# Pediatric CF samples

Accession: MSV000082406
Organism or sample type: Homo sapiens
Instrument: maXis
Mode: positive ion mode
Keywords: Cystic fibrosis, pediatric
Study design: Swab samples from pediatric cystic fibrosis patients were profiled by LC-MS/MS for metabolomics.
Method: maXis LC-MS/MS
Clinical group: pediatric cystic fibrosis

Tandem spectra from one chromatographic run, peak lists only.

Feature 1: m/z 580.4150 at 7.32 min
(89.0611 0.190),(117.0900 0.210),(131.0685 0.192),(133.0855 1.000),(177.1104 0.531),(183.2098 0.209),(221.1434 0.239),(241.2152 0.209),(301.1396 0.751),(377.2131 0.193)

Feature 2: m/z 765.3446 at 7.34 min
(243.0993 0.022),(365.1345 1.000),(366.1371 0.211),(367.1405 0.027),(423.1982 0.490),(424.2019 0.103)

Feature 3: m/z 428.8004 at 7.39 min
(133.0849 1.000),(159.1159 0.490),(177.1153 0.355),(185.1314 0.341),(239.1471 0.362),(289.1657 0.423),(324.3225 0.609),(393.3523 0.901),(411.3591 0.345),(419.2223 0.347)

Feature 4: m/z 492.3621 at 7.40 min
(89.0604 0.195),(133.0860 1.000),(175.1003 0.102),(177.1119 0.655),(221.1389 0.133),(265.1617 0.101),(283.1757 0.127),(377.2101 0.112),(419.2276 0.098),(489.3632 0.137)

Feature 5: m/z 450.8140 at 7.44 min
(89.0601 0.364),(133.0853 1.000),(177.1108 0.518),(178.1167 0.119),(221.1385 0.143),(241.2178 0.146),(289.1584 0.245),(333.1895 0.275),(377.2120 0.203),(433.1884 0.265)

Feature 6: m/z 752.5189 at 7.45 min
(337.1034 0.017),(752.5194 1.000)

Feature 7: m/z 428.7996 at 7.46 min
(89.0603 0.605),(133.0826 0.619),(166.0846 0.296),(177.1092 1.000),(221.1264 0.314),(283.1701 0.519),(289.1650 0.324),(371.2094 0.342),(375.1939 0.278),(406.7597 0.320)

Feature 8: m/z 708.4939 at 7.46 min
(184.0695 0.032),(365.1340 0.337),(366.1354 0.084),(708.4923 1.000)

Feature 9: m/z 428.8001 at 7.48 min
(89.0572 0.660),(133.0854 1.000),(144.0753 0.218),(177.1104 0.391),(221.1360 0.239),(265.1659 0.231),(283.1834 0.262),(289.1581 0.284),(333.1866 0.527),(406.7560 0.337)

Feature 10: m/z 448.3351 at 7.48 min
(133.0867 1.000),(177.1127 0.676),(221.1352 0.198),(239.1480 0.170),(283.1705 0.127),(333.1841 0.142),(375.1909 0.147),(433.1971 0.193),(445.3368 0.229),(446.3466 0.141)

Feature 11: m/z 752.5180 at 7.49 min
(177.1134 0.013),(752.5182 1.000)

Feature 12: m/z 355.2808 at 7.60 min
(129.0450 0.046),(189.0598 0.044),(191.0783 0.059),(196.0867 0.045),(273.1914 0.054),(275.2281 0.043),(288.1322 0.053),(305.1428 0.045),(339.2293 0.053),(355.2798 1.000)

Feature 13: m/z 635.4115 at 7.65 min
(261.1202 0.013),(319.2199 0.017),(337.1045 0.060),(340.2401 0.014),(365.1438 0.014),(454.3789 0.014),(591.3724 0.024),(632.4279 0.025),(633.4207 0.155),(635.4118 1.000)

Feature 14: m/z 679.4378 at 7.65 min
(337.1037 0.351),(338.1009 0.047),(365.1338 1.000),(366.1396 0.216),(536.5027 0.022),(536.5345 0.020),(538.5222 0.023),(635.3999 0.053),(677.4456 0.317),(679.4383 0.995)

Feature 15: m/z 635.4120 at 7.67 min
(187.1191 0.017),(337.1041 0.095),(341.2618 0.019),(355.2818 0.015),(575.4224 0.016),(591.3710 0.050),(632.4161 0.094),(633.4229 0.310),(633.5109 0.016),(635.4118 1.000)

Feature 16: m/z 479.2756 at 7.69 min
(133.0853 0.076),(136.9996 0.374),(147.0201 0.080),(163.0148 0.059),(191.0092 0.334),(200.9942 0.167),(219.0044 1.000),(220.0086 0.051),(237.0144 0.083),(283.1756 0.058)

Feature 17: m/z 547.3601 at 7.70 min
(221.1363 0.029),(261.1035 0.028),(316.2423 0.022),(337.1010 0.171),(488.3596 0.031),(495.3138 0.023),(503.3297 0.025),(544.3759 0.024),(545.3669 0.373),(547.3600 1.000)

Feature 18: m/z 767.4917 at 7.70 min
(173.0609 0.043),(184.0707 0.069),(288.1638 0.038),(339.1370 0.038),(501.2537 0.039),(590.9937 0.040),(707.4854 0.071),(723.4618 0.047),(765.5325 0.334),(767.4916 1.000)

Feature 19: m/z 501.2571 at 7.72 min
(215.0439 0.397),(343.1286 0.127),(345.1448 0.126),(371.1209 0.230),(399.1934 0.165),(427.1854 0.147),(445.1947 0.445),(446.1964 0.076),(499.3616 0.077),(501.2587 1.000)

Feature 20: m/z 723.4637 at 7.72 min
(172.0943 0.016),(339.3008 0.023),(355.2975 0.018),(361.2680 0.016),(551.4973 0.016),(679.4233 0.033),(680.4294 0.026),(721.3733 0.018),(721.5007 0.168),(723.4634 1.000)

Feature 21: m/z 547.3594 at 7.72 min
(256.1578 0.031),(261.1090 0.069),(262.1171 0.031),(277.1040 0.036),(337.0999 0.150),(487.3575 0.050),(503.3271 0.097),(529.3694 0.058),(545.3655 0.613),(547.3580 1.000)

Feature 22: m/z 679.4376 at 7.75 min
(164.9222 0.018),(184.0722 0.113),(326.2063 0.026),(337.1004 0.042),(365.1344 0.150),(366.1350 0.026),(536.4949 0.018),(635.4103 0.025),(677.4806 0.146),(679.4379 1.000)

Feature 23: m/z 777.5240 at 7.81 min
(355.2809 0.965),(356.2834 0.162),(357.2852 0.024),(389.1706 0.045),(445.2304 1.000),(446.2339 0.213),(447.2369 0.031)

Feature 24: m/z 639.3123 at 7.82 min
(217.1075 0.029),(325.1964 1.000),(326.1978 0.169),(327.2083 0.020),(337.1035 0.643),(338.1077 0.188),(636.4184 0.055),(637.4120 0.034)

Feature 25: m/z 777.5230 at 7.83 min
(355.2801 0.796),(356.2834 0.182),(357.2871 0.034),(389.1654 0.045),(445.2308 1.000),(446.2327 0.207),(447.2359 0.037)

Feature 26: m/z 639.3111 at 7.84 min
(89.0586 0.023),(325.1967 1.000),(326.1984 0.182),(337.1031 0.556),(338.1051 0.123),(636.4227 0.025),(637.4155 0.020)

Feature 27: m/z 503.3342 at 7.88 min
(219.1367 0.043),(275.1882 0.038),(389.2507 0.041),(415.2662 0.038),(443.3330 0.100),(500.3576 0.039),(501.2549 0.045),(501.3419 0.786),(501.3729 1.000),(503.3344 0.760)

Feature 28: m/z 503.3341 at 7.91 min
(235.0913 0.048),(275.1962 0.043),(309.1640 0.081),(319.1379 0.043),(443.3333 0.055),(485.3266 0.073),(486.3275 0.045),(501.2623 0.057),(501.3733 1.000),(503.3358 0.602)

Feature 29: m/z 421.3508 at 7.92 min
(89.0618 0.054),(106.9898 0.045),(134.9839 0.383),(152.9945 0.998),(153.9987 0.060),(162.9784 0.649),(163.9786 0.034),(180.9894 1.000),(181.9923 0.032),(198.9998 0.150)

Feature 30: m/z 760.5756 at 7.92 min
(133.0865 0.259),(177.1113 0.157),(184.0712 0.488),(197.2260 0.070),(285.2776 0.056),(389.1679 0.056),(445.2314 1.000),(446.2346 0.237),(743.5421 0.052),(760.5708 0.183)

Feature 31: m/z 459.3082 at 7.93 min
(137.1342 0.039),(207.0653 0.045),(261.1216 0.042),(275.1854 0.054),(299.1973 0.046),(325.1988 0.048),(400.3284 0.059),(418.1602 0.040),(457.3473 1.000),(459.3101 0.107)

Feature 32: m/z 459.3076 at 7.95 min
(111.0838 0.058),(207.1396 0.072),(345.2288 0.055),(389.2563 0.060),(399.3051 0.070),(401.3071 0.076),(441.3126 0.075),(457.3147 0.439),(457.3498 1.000),(459.3121 0.215)

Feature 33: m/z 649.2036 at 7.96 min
(105.0367 0.036),(149.0591 0.078),(163.0754 0.035),(337.1038 1.000),(338.1122 0.076),(355.2851 0.052),(365.1333 0.084),(527.1692 0.081),(647.4116 0.208),(649.2041 0.346)

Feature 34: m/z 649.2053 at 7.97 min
(149.0595 0.181),(163.0755 0.024),(337.1026 0.861),(338.1080 0.108),(365.1360 0.065),(527.1732 0.079),(528.1669 0.029),(647.4133 0.062),(647.4547 0.042),(649.2025 1.000)

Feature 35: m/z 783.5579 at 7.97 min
(184.0728 0.195),(355.2802 1.000),(356.2830 0.231),(357.2823 0.028),(445.2231 0.020),(451.2635 0.281),(452.2677 0.087),(781.5292 0.023)

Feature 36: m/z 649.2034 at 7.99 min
(105.0339 0.054),(149.0590 0.252),(150.0589 0.028),(163.0779 0.030),(337.1024 0.759),(338.1084 0.074),(365.1328 0.078),(527.1689 0.050),(647.4272 0.036),(649.2018 1.000)

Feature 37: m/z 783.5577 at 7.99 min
(184.0725 0.251),(355.2796 1.000),(356.2833 0.198),(357.2866 0.037),(451.2667 0.186),(452.2715 0.055),(497.2711 0.129),(498.2791 0.030),(780.5345 0.029),(781.5554 0.025)

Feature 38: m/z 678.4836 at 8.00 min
(133.0830 0.030),(184.0758 0.032),(337.1030 0.408),(338.1027 0.082),(365.1343 1.000),(366.1044 0.033),(366.1385 0.186),(536.5062 0.033),(675.4401 0.026),(678.4828 0.478)

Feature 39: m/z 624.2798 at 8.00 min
(105.0353 0.077),(149.0579 0.069),(163.0750 0.417),(164.0739 0.055),(311.2528 0.219),(325.1974 0.221),(337.1030 1.000),(338.1091 0.265),(339.1026 0.040),(355.2851 0.044)

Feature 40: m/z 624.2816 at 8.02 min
(105.0348 0.096),(163.0742 0.827),(164.0800 0.077),(311.2537 0.235),(312.2574 0.063),(325.1982 0.074),(337.1025 1.000),(338.1047 0.247),(411.3571 0.056),(621.4424 0.054)

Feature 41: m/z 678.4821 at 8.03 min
(163.0742 0.027),(184.0699 0.089),(337.1028 0.408),(338.1058 0.062),(365.1331 1.000),(366.1411 0.213),(536.4988 0.034),(538.5209 0.042),(631.3927 0.051),(678.4875 0.387)

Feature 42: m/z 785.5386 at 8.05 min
(184.0724 1.000),(355.2783 0.168),(356.2852 0.051),(445.2314 0.104),(451.2778 0.063),(497.2706 0.833),(498.2697 0.293),(499.2755 0.073),(603.5277 0.052),(781.5299 0.060)

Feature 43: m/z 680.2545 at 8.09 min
(184.0758 0.028),(243.0978 0.028),(337.1036 0.477),(338.1086 0.080),(365.1338 1.000),(366.1382 0.134),(367.1386 0.025),(395.3605 0.026),(677.4762 0.123),(678.4798 0.074)

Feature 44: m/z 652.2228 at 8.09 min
(337.1026 1.000),(338.1068 0.198),(339.1082 0.029),(365.1313 0.137),(366.1379 0.027),(649.1931 0.027),(649.4188 0.024)

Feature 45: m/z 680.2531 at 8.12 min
(158.9946 0.022),(337.1032 0.559),(338.1058 0.117),(365.1343 1.000),(366.1397 0.196),(367.1373 0.032),(677.2333 0.031),(677.4802 0.233),(678.4806 0.103)

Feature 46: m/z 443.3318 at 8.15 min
(121.0667 0.051),(151.0753 0.119),(167.0692 0.035),(179.0697 0.081),(197.0782 0.051),(207.0684 0.056),(213.0752 0.029),(225.0742 0.105),(441.3266 0.041),(443.3325 1.000)

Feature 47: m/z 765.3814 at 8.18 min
(133.0824 0.030),(184.0736 0.039),(337.1030 0.255),(338.1094 0.033),(451.2634 1.000),(452.2691 0.282),(453.2721 0.029)

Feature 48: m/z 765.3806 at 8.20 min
(184.0711 0.064),(337.1039 0.375),(338.1018 0.074),(451.2652 1.000),(452.2675 0.249),(453.2698 0.029)

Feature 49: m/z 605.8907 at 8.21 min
(117.0896 0.225),(133.0854 0.318),(277.2141 0.229),(337.0984 0.257),(365.1338 1.000),(366.1324 0.246),(395.3640 0.291),(565.2552 0.170),(597.3929 0.178),(603.4163 0.604)

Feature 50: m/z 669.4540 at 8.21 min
(133.0819 0.102),(177.1101 0.146),(325.1983 0.575),(326.2005 0.160),(337.1026 0.114),(355.2789 0.114),(365.1334 1.000),(366.1393 0.126),(647.3478 0.079),(667.4156 0.085)

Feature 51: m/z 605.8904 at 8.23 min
(117.0897 0.278),(133.0864 0.297),(175.1360 0.300),(233.1751 0.300),(365.1360 1.000),(366.1409 0.559),(413.1596 0.261),(477.2157 0.254),(597.8822 0.446),(603.4027 0.912)

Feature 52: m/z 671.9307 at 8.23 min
(133.0858 1.000),(163.0762 0.713),(177.1116 0.739),(337.1045 0.419),(365.1329 0.264),(366.1349 0.484),(663.4068 0.270),(663.9294 0.303),(669.3428 0.291),(669.4518 0.365)

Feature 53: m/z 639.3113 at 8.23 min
(163.0738 0.068),(235.0862 0.042),(272.2704 0.044),(325.1957 0.992),(325.2710 0.071),(326.2004 0.100),(327.2022 0.112),(337.1017 1.000),(338.1054 0.119),(637.4270 0.414)

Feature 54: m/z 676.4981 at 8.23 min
(133.0883 0.040),(163.0757 0.060),(184.0734 0.142),(333.2726 0.029),(337.1031 0.496),(338.1057 0.069),(365.1348 1.000),(366.1407 0.139),(674.4028 0.151),(674.9020 0.051)

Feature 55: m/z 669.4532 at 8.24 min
(133.0865 0.064),(177.1090 0.078),(325.1964 0.452),(337.0936 0.073),(365.1333 1.000),(366.1374 0.157),(369.2914 0.085),(429.2624 0.067),(660.9410 0.086),(663.4169 0.109)

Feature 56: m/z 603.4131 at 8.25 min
(133.0853 0.217),(177.1085 0.187),(261.1098 0.273),(301.1080 0.149),(337.0954 0.230),(365.1370 1.000),(366.1369 0.168),(527.2924 0.148),(601.4008 0.183),(603.4130 0.502)

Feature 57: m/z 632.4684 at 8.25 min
(89.0605 0.286),(323.0853 0.171),(337.1046 0.256),(338.1352 0.241),(471.3267 0.218),(613.4017 0.220),(629.4102 0.306),(629.5322 0.168),(630.3782 1.000),(630.8821 0.307)

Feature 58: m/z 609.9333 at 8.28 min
(95.0875 0.140),(117.0888 0.205),(175.1287 0.292),(233.1746 0.190),(325.1973 0.130),(395.3701 0.535),(411.3590 0.201),(447.2969 0.132),(506.3341 0.129),(608.3669 1.000)

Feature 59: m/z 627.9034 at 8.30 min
(133.0861 0.975),(177.1116 1.000),(285.2724 0.346),(325.2011 0.572),(337.1068 0.519),(393.3481 0.417),(411.3587 0.758),(415.2507 0.377),(611.4769 0.648),(619.3898 0.448)

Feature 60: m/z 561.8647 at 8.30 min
(89.0611 0.200),(169.0271 0.185),(257.0745 0.271),(261.1094 0.230),(325.1924 0.396),(337.1022 0.321),(398.3597 0.211),(445.3058 0.190),(553.3439 0.239),(559.3774 1.000)

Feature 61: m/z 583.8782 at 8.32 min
(89.0599 0.876),(133.0845 0.928),(173.0637 0.618),(177.1129 1.000),(221.1338 0.675),(337.1099 0.955),(371.2266 0.699),(505.2800 0.699),(565.2618 0.711),(567.4443 0.940)

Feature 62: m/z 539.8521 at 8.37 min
(133.0873 1.000),(149.1320 0.397),(177.1097 0.974),(197.2275 0.395),(327.1970 0.998),(477.2144 0.364),(523.4194 0.862),(524.4219 0.400),(531.8416 0.496),(537.3785 0.369)

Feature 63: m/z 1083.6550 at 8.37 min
(252.1626 0.066),(272.1566 0.067),(411.3588 0.076),(438.4737 0.094),(448.1097 0.072),(461.3601 0.069),(497.3315 0.074),(548.2484 0.068),(753.8542 0.066),(1083.6544 1.000)

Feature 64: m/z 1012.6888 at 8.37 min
(132.0915 0.093),(185.1869 0.175),(405.2148 0.102),(432.2220 0.097),(432.2749 0.092),(500.3847 0.143),(615.4273 0.098),(995.6683 1.000),(996.6666 0.502),(997.6630 0.122)

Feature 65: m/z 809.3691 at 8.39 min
(89.0607 0.047),(117.0885 0.047),(177.1075 0.046),(184.0752 0.170),(337.1056 0.306),(365.1385 0.048),(426.3448 0.044),(495.2532 1.000),(496.2551 0.252),(807.5673 0.062)

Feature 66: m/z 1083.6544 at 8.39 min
(237.1568 0.089),(331.2142 0.078),(495.2534 0.084),(561.7805 0.073),(591.4344 0.098),(615.4298 0.090),(625.9149 0.073),(747.1063 0.082),(836.1412 0.074),(1083.6565 1.000)

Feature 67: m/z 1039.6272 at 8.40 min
(95.0504 0.060),(177.1131 0.090),(255.1250 0.049),(261.1052 0.050),(427.2472 0.053),(488.2119 0.063),(575.5105 0.070),(615.4112 0.057),(682.3564 0.052),(1039.6305 1.000)

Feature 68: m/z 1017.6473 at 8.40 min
(332.8549 0.120),(365.1315 0.108),(419.2636 0.106),(546.3381 0.102),(698.6727 0.110),(996.6691 0.225),(997.6593 0.198),(1014.5158 0.150),(1015.5016 0.216),(1017.6512 1.000)

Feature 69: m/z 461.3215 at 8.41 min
(175.1509 0.054),(183.1194 0.087),(185.1309 0.093),(187.1155 0.055),(258.1535 0.060),(293.1360 0.224),(413.2537 0.051),(458.3543 0.126),(459.2856 0.060),(461.3231 1.000)

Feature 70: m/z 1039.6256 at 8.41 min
(231.1124 0.050),(356.1986 0.050),(462.3251 0.071),(464.1950 0.058),(483.2818 0.050),(524.7967 0.049),(615.2759 0.050),(615.4122 0.051),(694.4760 0.047),(1039.6285 1.000)

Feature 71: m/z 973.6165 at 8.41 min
(95.0521 0.051),(229.2134 0.068),(365.1319 0.056),(368.4145 0.060),(497.2644 0.098),(528.3224 0.059),(616.4124 0.053),(952.6525 0.134),(953.6483 0.104),(973.6203 1.000)

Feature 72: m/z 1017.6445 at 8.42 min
(133.0847 0.098),(408.3154 0.078),(411.3517 0.073),(548.3191 0.080),(951.5678 0.113),(996.6724 0.358),(997.6758 0.171),(1014.4897 0.157),(1015.5342 0.087),(1017.6451 1.000)

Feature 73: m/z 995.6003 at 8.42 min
(177.1254 0.043),(408.8731 0.043),(495.2466 0.052),(567.5977 0.052),(572.0332 0.059),(575.5013 0.059),(597.2786 0.084),(615.4047 0.044),(991.5935 0.048),(995.5994 1.000)

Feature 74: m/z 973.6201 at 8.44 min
(185.1927 0.060),(497.2656 0.062),(499.3678 0.047),(590.7842 0.052),(951.6475 0.046),(952.6455 0.152),(953.6562 0.067),(954.6416 0.072),(969.5805 0.042),(973.6222 1.000)

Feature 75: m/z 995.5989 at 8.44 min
(141.0878 0.051),(143.0676 0.051),(177.0952 0.046),(293.1967 0.051),(437.4297 0.049),(641.9601 0.047),(696.8384 0.049),(896.6531 0.048),(993.6461 0.047),(995.6012 1.000)

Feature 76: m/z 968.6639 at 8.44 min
(133.0852 0.090),(141.1632 0.087),(193.1122 0.081),(273.2392 0.081),(415.2564 0.103),(506.7774 0.102),(951.6320 1.000),(952.6411 0.515),(953.6412 0.210),(954.6420 0.087)

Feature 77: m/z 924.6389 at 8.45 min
(141.1620 0.034),(503.2867 0.023),(677.9824 0.022),(907.6152 0.184),(908.6089 0.084),(909.6080 0.028),(922.0078 1.000),(923.0145 0.171)

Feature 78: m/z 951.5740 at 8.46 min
(133.0831 0.065),(217.0735 0.043),(305.1686 0.040),(537.2565 0.043),(568.2099 0.041),(587.9412 0.045),(596.9412 0.047),(609.3179 0.042),(949.6150 0.055),(951.5716 1.000)

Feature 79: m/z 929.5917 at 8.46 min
(337.1066 0.077),(516.8597 0.042),(533.3707 0.045),(863.5073 0.049),(908.6126 0.112),(909.6072 0.068),(927.4388 0.088),(927.4810 0.077),(927.5851 0.050),(929.5946 1.000)

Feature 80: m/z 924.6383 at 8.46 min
(141.1631 0.033),(185.1900 0.028),(591.3446 0.024),(609.3203 0.031),(907.6141 0.184),(908.6160 0.120),(909.6136 0.034),(921.6002 0.022),(922.0114 1.000),(923.0131 0.201)

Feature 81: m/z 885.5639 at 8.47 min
(184.0785 0.063),(285.2191 0.053),(417.2917 0.052),(491.9310 0.052),(496.2240 0.052),(510.5158 0.070),(532.3376 0.055),(864.5856 0.079),(883.4380 0.068),(885.5604 1.000)

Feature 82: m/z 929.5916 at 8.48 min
(337.0999 0.053),(415.8934 0.034),(586.6431 0.032),(592.3617 0.035),(841.5424 0.028),(908.6172 0.113),(909.6212 0.077),(926.5552 0.032),(927.4537 0.038),(929.5886 1.000)

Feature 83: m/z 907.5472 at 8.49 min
(111.1142 0.046),(133.0853 0.093),(262.2173 0.046),(283.2561 0.056),(606.3306 0.047),(668.2641 0.045),(668.3605 0.046),(904.5472 0.062),(905.5294 0.066),(907.5516 1.000)

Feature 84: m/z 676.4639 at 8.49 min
(149.0615 0.067),(163.0753 0.056),(184.0746 0.053),(337.1033 0.486),(365.1347 1.000),(366.1350 0.165),(496.3963 0.054),(512.4305 0.116),(514.4100 0.134),(515.4188 0.047)

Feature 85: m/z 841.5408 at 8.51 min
(184.0767 0.043),(365.1325 0.059),(445.3136 0.045),(497.2637 0.063),(601.3060 0.234),(602.3202 0.053),(603.3256 0.047),(722.4678 0.044),(820.5533 0.041),(841.5400 1.000)

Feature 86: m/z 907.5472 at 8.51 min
(164.9215 0.045),(365.1372 0.055),(401.2159 0.052),(545.2598 0.046),(597.2781 0.119),(601.3145 0.365),(602.3177 0.148),(603.3148 0.107),(905.5421 0.073),(907.5475 1.000)

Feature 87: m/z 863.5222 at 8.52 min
(133.0837 0.089),(177.1120 0.061),(190.1268 0.062),(311.2014 0.069),(549.3063 0.054),(550.3220 0.061),(599.2354 0.051),(601.3085 0.069),(604.5363 0.067),(863.5201 1.000)

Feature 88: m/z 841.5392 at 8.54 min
(261.1318 0.082),(365.1346 0.067),(489.3402 0.064),(527.2331 0.051),(601.3094 1.000),(601.5852 0.043),(602.3120 0.244),(603.3176 0.111),(821.5630 0.062),(841.5424 0.783)

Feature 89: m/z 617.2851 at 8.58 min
(99.0776 0.074),(203.0582 0.070),(247.2113 0.067),(537.0927 0.069),(550.2887 0.065),(561.2177 0.127),(614.4182 0.092),(615.3423 0.072),(615.4248 0.525),(617.2842 1.000)

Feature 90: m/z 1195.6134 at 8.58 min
(579.3350 0.024),(601.3094 0.163),(602.3105 0.024),(617.2852 1.000),(618.2910 0.255),(619.2870 0.114),(620.3021 0.031)

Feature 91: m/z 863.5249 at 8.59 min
(261.1902 0.042),(363.0534 0.060),(415.2538 0.044),(431.2219 0.051),(481.2795 0.042),(549.2997 0.043),(601.3052 0.214),(604.3119 0.046),(861.5612 0.070),(863.5237 1.000)

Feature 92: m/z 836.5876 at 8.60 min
(169.0270 0.187),(184.0724 0.340),(231.0666 0.103),(261.1308 0.299),(273.2455 0.169),(459.2614 0.102),(601.3062 0.731),(819.5571 1.000),(820.5573 0.220),(821.5667 0.160)

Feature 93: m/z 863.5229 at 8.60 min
(184.0697 0.039),(207.1180 0.032),(227.1271 0.042),(247.2419 0.031),(266.1349 0.029),(469.3253 0.046),(483.3655 0.034),(601.3165 0.036),(650.0137 0.031),(863.5213 1.000)

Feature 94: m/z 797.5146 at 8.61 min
(184.0732 0.040),(337.1017 0.252),(338.1015 0.056),(367.1085 0.040),(481.2767 1.000),(482.2772 0.431),(483.2787 0.036),(483.3889 0.048),(795.5033 0.043),(797.5150 0.571)

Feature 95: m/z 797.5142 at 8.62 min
(184.0755 0.063),(337.1019 0.340),(338.1088 0.128),(339.2781 0.049),(481.2761 1.000),(482.2810 0.168),(483.2750 0.058),(483.3736 0.087),(601.3082 0.061),(797.5118 0.704)

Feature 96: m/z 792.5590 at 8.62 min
(169.0280 0.148),(184.0718 0.176),(337.1018 0.533),(338.1066 0.174),(479.2576 0.253),(481.2799 1.000),(482.2856 0.137),(601.3032 0.130),(775.5231 0.351),(776.5290 0.159)

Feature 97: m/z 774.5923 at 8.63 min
(133.0872 0.348),(184.0732 1.000),(185.0754 0.384),(296.2532 0.212),(365.1385 0.414),(463.3181 0.331),(497.4240 0.192),(599.4764 0.270),(717.3338 0.235),(758.5515 0.207)

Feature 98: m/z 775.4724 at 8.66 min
(184.0715 0.229),(185.0733 0.103),(201.1659 0.122),(339.2823 0.093),(365.1310 0.182),(435.2179 0.194),(558.4878 0.102),(577.5058 0.089),(773.4468 0.134),(775.4724 1.000)

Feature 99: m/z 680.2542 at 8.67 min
(133.0868 0.020),(139.1112 0.020),(177.1133 0.023),(337.1018 0.346),(338.1078 0.068),(365.1347 1.000),(366.1382 0.151),(367.1364 0.030)

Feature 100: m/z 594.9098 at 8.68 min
(180.9900 0.622),(237.0503 0.558),(262.9943 1.000),(319.0556 0.441),(375.1178 0.385),(393.1287 0.291),(449.1936 0.794),(505.2556 0.374),(523.2637 0.275),(579.3281 0.476)

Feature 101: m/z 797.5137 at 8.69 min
(184.0727 0.067),(337.1058 0.108),(365.1284 0.053),(367.1095 0.057),(401.2841 0.067),(481.2760 0.143),(482.2765 0.073),(777.5483 0.055),(795.5499 0.076),(797.5132 1.000)

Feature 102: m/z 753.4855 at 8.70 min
(323.0916 0.065),(337.1007 0.048),(338.1073 0.074),(427.3048 0.045),(436.2070 0.052),(570.4728 0.055),(571.4724 0.055),(751.3939 0.050),(751.5123 0.059),(753.4864 1.000)

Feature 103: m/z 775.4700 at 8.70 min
(163.0570 0.042),(184.0708 0.249),(276.2302 0.044),(293.2113 0.039),(337.1024 0.110),(435.2205 0.083),(772.5168 0.041),(773.3947 0.039),(773.4799 0.053),(775.4730 1.000)

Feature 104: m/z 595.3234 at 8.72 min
(152.9937 0.355),(162.9775 0.207),(180.9882 0.796),(198.9984 0.521),(235.0012 0.390),(237.0531 0.432),(244.9828 0.278),(262.9947 1.000),(319.0562 0.275),(337.1064 0.202)

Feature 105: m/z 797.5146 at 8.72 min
(133.0865 0.047),(323.0847 0.055),(337.1037 0.116),(367.1161 0.086),(401.2892 0.053),(412.3663 0.046),(445.3202 0.071),(481.2715 0.058),(489.3389 0.041),(797.5165 1.000)

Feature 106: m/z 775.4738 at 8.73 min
(133.0829 0.059),(135.1150 0.074),(149.0605 0.068),(184.0706 0.180),(313.2699 0.146),(337.0990 0.078),(339.2867 0.094),(772.5156 0.056),(773.4797 0.102),(775.4708 1.000)

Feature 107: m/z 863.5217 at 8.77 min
(551.3180 1.000),(552.3211 0.213),(553.3262 0.028),(863.5226 0.278)

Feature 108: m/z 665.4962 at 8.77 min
(117.0899 0.681),(175.1329 0.622),(233.1761 1.000),(291.2094 0.359),(325.2058 0.322),(337.1015 0.265),(365.1358 0.664),(389.2428 0.224),(621.4139 0.212),(663.4512 0.208)

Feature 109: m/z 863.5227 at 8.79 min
(477.2483 0.024),(551.3176 1.000),(551.4016 0.021),(552.3197 0.287),(553.3180 0.026),(863.5231 0.425)

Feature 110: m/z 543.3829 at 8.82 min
(177.0536 0.203),(179.0715 0.141),(205.0494 0.138),(207.0632 0.157),(223.0569 0.208),(251.0557 0.649),(269.0663 0.182),(279.1246 0.103),(337.1006 0.143),(543.3836 1.000)

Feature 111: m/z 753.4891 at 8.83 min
(184.0735 0.109),(279.0587 0.063),(295.2257 0.043),(323.0956 0.057),(337.1057 0.072),(401.2852 0.105),(402.2925 0.057),(445.3155 0.045),(751.5160 0.084),(753.4902 1.000)

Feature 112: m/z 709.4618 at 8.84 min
(184.0743 0.468),(185.0733 0.095),(357.2598 0.095),(365.1327 1.000),(366.1393 0.241),(367.1387 0.121),(401.2888 0.104),(445.3108 0.112),(707.5017 0.109),(709.4626 0.922)

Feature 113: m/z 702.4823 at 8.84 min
(163.0704 0.117),(169.0303 0.105),(177.1172 0.130),(184.0717 0.944),(337.2712 0.230),(339.2910 0.146),(687.4769 0.262),(688.4875 0.130),(699.4413 0.195),(702.4832 1.000)

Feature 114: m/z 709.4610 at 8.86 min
(184.0718 0.136),(279.0576 0.051),(323.0768 0.093),(337.1047 0.044),(357.2587 0.075),(365.1345 0.413),(366.1372 0.213),(401.2871 0.144),(707.4762 0.041),(709.4608 1.000)

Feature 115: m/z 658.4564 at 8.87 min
(121.1064 0.048),(133.0855 0.068),(177.1102 0.049),(195.1013 0.080),(261.1059 0.046),(293.0267 0.048),(311.2849 0.058),(401.2660 0.053),(643.4485 0.067),(658.4578 1.000)

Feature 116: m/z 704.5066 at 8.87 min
(133.0883 0.088),(141.1633 0.079),(184.0725 1.000),(231.0615 0.080),(365.1347 0.754),(371.2215 0.082),(547.3270 0.078),(687.4683 0.123),(701.4813 0.281),(702.4893 0.242)

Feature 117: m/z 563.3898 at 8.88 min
(165.0878 0.214),(207.0988 0.427),(207.1356 1.000),(208.1385 0.154),(215.1208 0.076),(249.1451 0.150),(251.1246 0.438),(267.1598 0.153),(309.2686 0.103),(341.1140 0.096)

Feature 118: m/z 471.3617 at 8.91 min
(109.0648 0.061),(131.0945 0.064),(161.1304 0.056),(203.1395 0.064),(269.2344 0.055),(343.1559 0.055),(453.3297 0.072),(469.3318 0.092),(469.3660 0.056),(471.3632 1.000)
